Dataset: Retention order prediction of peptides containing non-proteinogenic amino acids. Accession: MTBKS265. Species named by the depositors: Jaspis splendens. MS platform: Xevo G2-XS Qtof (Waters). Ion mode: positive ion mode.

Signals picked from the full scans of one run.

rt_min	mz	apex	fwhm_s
3.90	113.963	3.7e2	1
3.90	919.153	2.9e2	1
3.91	244.020	4.5e2	1
3.91	116.105	3.2e2	1
3.91	921.142	2.9e2	1
3.91	918.128	6.6e2	1
3.92	1351.265	5.1e2	2
3.92	1350.242	4.1e2	3
3.92	337.075	3.7e2	1
3.92	533.030	3.8e2	1
3.93	919.122	5.5e2	2
3.93	417.108	2.6e2	2
3.93	264.532	2.8e2	1
3.93	141.955	4.3e2	1
3.93	145.932	3.1e2	1
3.93	532.022	5.0e2	1
3.93	532.033	6.4e2	3
3.93	487.028	4.0e2	5
3.94	486.018	2.7e2	1
3.94	330.169	3.0e2	2
3.94	141.959	4.1e2	1
3.95	89.508	3.7e2	1
3.95	918.131	5.9e2	2
3.95	244.019	5.5e2	3
3.95	416.095	4.8e2	1
3.95	337.074	3.7e2	2
3.95	1351.244	3.6e2	3
3.95	330.175	2.9e2	1
3.96	330.164	2.9e2	1
3.96	186.962	3.7e2	1
3.96	436.116	5.5e2	1
3.96	532.030	4.2e2	1
3.97	367.077	3.6e2	1
3.97	1351.259	3.1e2	0
3.98	130.966	4.2e2	2
3.98	436.121	3.6e2	1
3.98	116.107	3.3e2	1
3.99	130.971	3.1e2	1
3.99	221.084	3.1e2	1
3.99	487.035	3.5e2	1
3.99	128.953	2.8e2	1
4.00	186.955	6.0e2	3
4.00	96.961	5.6e2	4
4.01	269.065	5.5e2	2
4.02	130.966	4.0e2	1
4.02	89.508	3.3e2	2
4.02	269.074	3.4e2	1
4.03	128.950	3.8e2	5
4.03	96.957	3.6e2	1
4.03	113.967	3.0e2	1
4.03	269.061	4.2e2	1
4.03	116.107	3.1e2	1
4.03	113.963	3.4e2	3
4.04	237.043	6.1e2	1
4.04	141.959	5.0e2	3
4.04	145.930	2.9e2	1
4.04	330.168	2.9e2	1
4.05	221.085	4.1e2	1
4.05	269.065	3.4e2	2
4.05	141.956	4.6e2	1
4.05	210.075	2.6e2	1
4.05	321.045	2.8e2	1
4.06	186.968	2.7e2	1
4.06	464.131	4.3e2	1
4.07	445.005	3.4e2	1
4.07	1050.087	2.8e2	1
4.07	210.077	2.7e2	2
4.07	302.035	3.7e2	1
4.07	145.932	3.1e2	1
4.07	113.960	2.8e2	1
4.07	448.095	4.1e2	1
4.08	347.040	3.8e2	1
4.08	130.969	3.2e2	1
4.08	350.059	5.6e2	2
4.08	158.000	3.3e2	1
4.08	302.040	3.4e2	1
4.09	137.024	6.2e2	2
4.09	186.955	4.9e2	1
4.09	116.107	3.6e2	1
4.10	113.961	3.0e2	1
4.10	141.954	3.0e2	1
4.10	137.020	6.6e2	2
4.10	186.957	6.2e2	3
4.11	169.049	4.3e2	3
4.12	434.118	4.1e2	2
4.12	141.961	3.3e2	1
4.12	96.967	2.7e2	0
4.12	333.056	3.9e2	1
4.13	465.125	4.0e2	1
4.13	96.964	3.9e2	3
4.13	169.051	3.4e2	1
4.14	141.958	5.2e2	4
4.14	116.106	2.6e2	2
4.15	186.951	3.7e2	1
4.15	231.024	3.2e2	1
4.15	145.931	2.8e2	1
4.16	349.054	3.8e2	2
4.16	465.130	3.6e2	3
4.16	96.959	4.2e2	3
4.16	113.960	3.2e2	2
